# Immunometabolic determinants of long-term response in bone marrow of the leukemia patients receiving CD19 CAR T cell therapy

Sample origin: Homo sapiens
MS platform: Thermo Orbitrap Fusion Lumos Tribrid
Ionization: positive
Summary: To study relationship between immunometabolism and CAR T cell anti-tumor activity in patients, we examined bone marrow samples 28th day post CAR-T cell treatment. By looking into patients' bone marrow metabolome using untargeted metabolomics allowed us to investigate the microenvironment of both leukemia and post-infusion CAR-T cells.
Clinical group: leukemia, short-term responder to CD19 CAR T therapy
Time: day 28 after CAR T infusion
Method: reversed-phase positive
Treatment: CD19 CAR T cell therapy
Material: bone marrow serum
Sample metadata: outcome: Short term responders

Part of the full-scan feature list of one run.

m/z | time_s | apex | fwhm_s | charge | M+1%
707.9981 | 656 | 8.8e5 | 6 | - | -
267.1592 | 656 | 8.4e5 | 14 | - | -
730.5051 | 656 | 8.2e5 | 18 | - | -
780.7398 | 656 | 8.0e5 | 11 | - | -
853.5870 | 656 | 7.7e5 | 4 | - | -
372.2381 | 656 | 7.5e5 | 16 | - | -
733.9107 | 656 | 7.1e5 | 7 | - | -
395.2053 | 656 | 6.9e5 | 7 | - | -
800.9539 | 656 | 1.6e6 | 6 | - | -
704.2909 | 656 | 1.3e6 | 12 | - | -
856.5842 | 656 | 1.3e6 | 7 | - | -
760.5242 | 656 | 1.3e6 | 10 | - | -
788.6099 | 656 | 1.2e6 | 6 | - | -
755.2784 | 656 | 1.2e6 | 8 | - | -
432.2955 | 656 | 1.2e6 | 11 | - | -
752.5592 | 656 | 1.1e6 | 35 | - | -
718.5008 | 656 | 1.1e6 | 18 | - | -
773.0323 | 656 | 1.0e6 | 4 | - | -
828.3249 | 656 | 9.9e5 | 10 | - | -
771.9351 | 656 | 9.6e5 | 7 | - | -
839.3305 | 656 | 8.5e5 | 4 | - | -
534.3273 | 656 | 8.0e5 | 20 | - | -
780.3377 | 656 | 7.9e5 | 8 | - | -
430.2437 | 656 | 7.8e5 | 15 | - | -
501.3951 | 656 | 7.5e5 | 7 | - | -
178.2898 | 657 | 4.1e6 | 3 | - | -
217.1048 | 657 | 1.2e6 | 16 | - | -
792.1485 | 657 | 1.1e6 | 8 | - | -
744.2725 | 657 | 8.8e5 | 8 | - | -
813.8151 | 657 | 8.3e5 | 4 | - | -
381.3363 | 658 | 2.1e6 | 4 | - | -
426.3944 | 658 | 2.0e6 | 3 | - | -
565.5666 | 658 | 2.0e6 | 18 | - | -
143.9809 | 658 | 1.7e6 | 88 | - | -
704.4906 | 658 | 1.6e6 | 7 | - | -
754.1248 | 658 | 1.4e6 | 3 | - | -
792.0479 | 658 | 1.2e6 | 7 | - | -
696.7420 | 658 | 9.9e5 | 4 | - | -
666.2671 | 658 | 9.8e5 | 8 | - | -
710.4908 | 658 | 9.2e5 | 7 | - | -
744.0202 | 658 | 9.1e5 | 4 | - | -
316.2120 | 658 | 8.8e5 | 15 | - | -
817.0644 | 658 | 8.2e5 | 3 | - | -
750.9200 | 658 | 7.9e5 | 4 | - | -
460.2037 | 658 | 7.6e5 | 25 | - | -
838.7766 | 658 | 7.1e5 | 6 | - | -
901.6214 | 658 | 7.1e5 | 6 | - | -
453.3189 | 658 | 3.5e6 | 2 | 1 | 25
733.5110 | 658 | 2.5e6 | 4 | - | -
660.4647 | 658 | 1.5e6 | 8 | - | -
771.7347 | 658 | 1.3e6 | 12 | - | -
850.5864 | 658 | 1.3e6 | 4 | - | -
413.3261 | 658 | 1.2e6 | 2 | - | -
821.5668 | 658 | 1.2e6 | 6 | - | -
724.9050 | 658 | 1.1e6 | 7 | - | -
730.9075 | 658 | 1.1e6 | 14 | - | -
490.3009 | 658 | 9.0e5 | 11 | - | -
117.9697 | 658 | 8.5e5 | 52 | - | -
325.2009 | 658 | 8.0e5 | 24 | - | -
725.1066 | 658 | 7.9e5 | 4 | - | -
772.1347 | 658 | 7.7e5 | 8 | - | -
497.3432 | 659 | 2.4e6 | 20 | - | -
702.1531 | 659 | 1.3e6 | 5 | - | -
719.0023 | 659 | 9.5e5 | 12 | - | -
835.5773 | 659 | 9.2e5 | 7 | - | -
726.6692 | 659 | 8.8e5 | 4 | - | -
392.2645 | 659 | 8.2e5 | 22 | - | -
114.0165 | 659 | 7.6e5 | 28 | - | -
119.0855 | 659 | 7.5e5 | 37 | - | -
269.2264 | 659 | 4.6e6 | 3 | - | -
733.7110 | 659 | 1.2e6 | 8 | - | -
489.3553 | 659 | 1.1e6 | 10 | - | -
763.1284 | 659 | 8.9e5 | 5 | - | -
109.1012 | 659 | 8.7e5 | 59 | - | -
114.0913 | 659 | 7.3e5 | 23 | - | -
190.0009 | 660 | 2.4e6 | 3 | - | -
585.3864 | 660 | 1.7e6 | 3 | - | -
215.1179 | 660 | 1.7e6 | 3 | - | -
224.1233 | 660 | 1.3e6 | 2 | - | -
587.5487 | 660 | 1.3e6 | 8 | - | -
463.3401 | 660 | 1.3e6 | 4 | - | -
716.2985 | 660 | 1.1e6 | 3 | - | -
762.7285 | 660 | 1.1e6 | 6 | - | -
577.1594 | 660 | 1.1e6 | 3 | - | -
792.3476 | 660 | 8.0e5 | 3 | - | -
334.2225 | 660 | 7.6e5 | 34 | - | -
765.5273 | 660 | 1.3e6 | 26 | - | -
726.5038 | 660 | 1.3e6 | 6 | - | -
762.9293 | 660 | 1.1e6 | 7 | - | -
753.9238 | 660 | 1.0e6 | 11 | - | -
365.1570 | 660 | 7.3e5 | 8 | - | -
469.2409 | 660 | 7.3e5 | 15 | - | -
559.3971 | 661 | 1.6e6 | 6 | - | -
805.5545 | 661 | 1.5e6 | 13 | - | -
112.5196 | 661 | 1.4e6 | 10 | - | -
165.9909 | 661 | 1.4e6 | 74 | - | -
733.2648 | 661 | 1.3e6 | 6 | - | -
162.9674 | 661 | 1.3e6 | 65 | - | -
451.3034 | 661 | 1.3e6 | 4 | - | -
791.9478 | 661 | 1.3e6 | 6 | - | -
695.4851 | 661 | 1.2e6 | 5 | - | -
437.2148 | 661 | 7.5e5 | 8 | - | -
750.8509 | 661 | 7.3e5 | 5 | - | -
711.6607 | 661 | 7.3e5 | 4 | - | -
474.2697 | 661 | 7.0e5 | 8 | - | -
512.2868 | 661 | 7.0e5 | 14 | - | -
141.9887 | 661 | 6.9e5 | 4 | - | -
731.4997 | 661 | 2.0e6 | 4 | 1 | 43
353.1572 | 661 | 2.0e6 | 14 | - | -
100.9670 | 661 | 1.8e6 | 49 | - | -
439.2304 | 661 | 1.4e6 | 14 | - | -
724.7050 | 661 | 1.3e6 | 10 | - | -
379.1916 | 661 | 1.3e6 | 3 | - | -
411.1993 | 661 | 1.2e6 | 22 | - | -
497.2725 | 661 | 1.0e6 | 9 | - | -
423.2361 | 661 | 9.8e5 | 10 | - | -
868.6022 | 661 | 9.2e5 | 5 | - | -
721.5009 | 661 | 8.9e5 | 6 | - | -
528.1205 | 661 | 8.8e5 | 2 | - | -
383.1677 | 661 | 8.8e5 | 7 | - | -
504.3169 | 661 | 8.7e5 | 7 | - | -
511.2512 | 661 | 8.4e5 | 6 | - | -
153.0910 | 661 | 8.3e5 | 40 | - | -
533.3819 | 661 | 8.2e5 | 9 | - | -
733.3095 | 661 | 8.0e5 | 9 | - | -
472.2907 | 661 | 7.7e5 | 11 | - | -
615.4603 | 661 | 7.6e5 | 5 | - | -
488.3220 | 661 | 7.6e5 | 13 | - | -
350.2176 | 661 | 7.5e5 | 3 | - | -
369.1519 | 661 | 7.0e5 | 5 | - | -
506.2960 | 661 | 6.9e5 | 6 | - | -
147.0805 | 661 | 6.9e5 | 11 | - | -
339.1627 | 662 | 4.4e6 | 3 | - | -
295.1156 | 662 | 1.6e6 | 10 | - | -
783.1410 | 662 | 1.1e6 | 3 | - | -
770.0375 | 662 | 1.0e6 | 2 | 3 | 131
341.1580 | 662 | 1.0e6 | 7 | - | -
351.1781 | 662 | 9.9e5 | 15 | - | -
467.2254 | 662 | 9.6e5 | 9 | - | -
483.2568 | 662 | 9.2e5 | 9 | - | -
364.2332 | 662 | 8.5e5 | 19 | - | -
344.2433 | 662 | 8.4e5 | 7 | - | -
423.1994 | 662 | 7.9e5 | 8 | - | -
453.2462 | 662 | 7.3e5 | 6 | - | -
338.1657 | 663 | 3.0e6 | 3 | - | -
431.3521 | 663 | 2.1e6 | 9 | 1 | 28
477.3551 | 663 | 1.9e6 | 3 | - | -
783.3424 | 663 | 1.3e6 | 8 | - | -
339.1415 | 663 | 1.0e6 | 13 | - | -
745.3191 | 663 | 1.0e6 | 4 | - | -
388.2695 | 663 | 1.0e6 | 18 | - | -
474.3063 | 663 | 1.0e6 | 29 | - | -
831.5726 | 663 | 9.6e5 | 10 | - | -
379.1730 | 663 | 9.6e5 | 9 | - | -
716.5527 | 663 | 9.5e5 | 3 | - | -
806.3120 | 663 | 9.3e5 | 5 | - | -
453.2097 | 663 | 9.1e5 | 12 | - | -
800.7524 | 663 | 8.7e5 | 4 | - | -
495.2567 | 663 | 8.4e5 | 9 | - | -
409.1837 | 663 | 8.4e5 | 11 | - | -
458.2749 | 663 | 8.2e5 | 22 | - | -
520.3128 | 663 | 7.3e5 | 8 | - | -
509.3814 | 663 | 2.6e6 | 3 | - | -
522.5974 | 663 | 1.8e6 | 2 | - | -
628.5000 | 663 | 1.5e6 | 4 | - | -
672.5270 | 663 | 1.2e6 | 6 | 1 | 61
745.1187 | 663 | 1.2e6 | 9 | - | -
455.2254 | 663 | 1.1e6 | 14 | - | -
390.2123 | 663 | 9.0e5 | 15 | - | -
772.5288 | 663 | 8.6e5 | 3 | - | -
365.1936 | 663 | 7.5e5 | 6 | - | -
722.2592 | 663 | 7.1e5 | 5 | - | -
425.2151 | 664 | 1.1e6 | 20 | - | -
577.1593 | 664 | 8.4e5 | 5 | - | -
731.5413 | 664 | 7.6e5 | 6 | - | -
140.9957 | 664 | 3.7e6 | 80 | - | -
584.4734 | 664 | 2.5e6 | 5 | 1 | 35
236.6320 | 664 | 1.7e6 | 5 | - | -
309.1312 | 664 | 1.4e6 | 15 | - | -
544.8811 | 664 | 1.1e6 | 3 | - | -
536.1330 | 664 | 1.1e6 | 5 | - | -
215.1177 | 664 | 9.8e5 | 4 | - | -
487.3398 | 664 | 9.5e5 | 4 | - | -
481.2430 | 664 | 9.3e5 | 3 | - | -
859.5900 | 664 | 9.1e5 | 4 | - | -
395.1676 | 664 | 8.5e5 | 9 | - | -
139.1118 | 664 | 7.5e5 | 27 | - | -
397.2201 | 664 | 7.5e5 | 8 | - | -
409.2193 | 665 | 1.2e6 | 9 | - | -
553.3418 | 665 | 1.1e6 | 3 | - | -
408.7159 | 665 | 1.0e6 | 2 | - | -
421.2198 | 665 | 9.0e5 | 5 | - | -
428.2304 | 665 | 8.6e5 | 6 | - | -
718.4793 | 665 | 4.1e6 | 3 | 1 | 57
683.5430 | 665 | 3.9e6 | 2 | - | -
585.3855 | 665 | 3.2e6 | 3 | 2 | 48
689.5213 | 665 | 3.1e6 | 3 | - | -
177.9517 | 665 | 2.3e6 | 3 | - | -
379.7574 | 665 | 1.6e6 | 3 | - | -
537.8903 | 665 | 1.4e6 | 2 | - | -
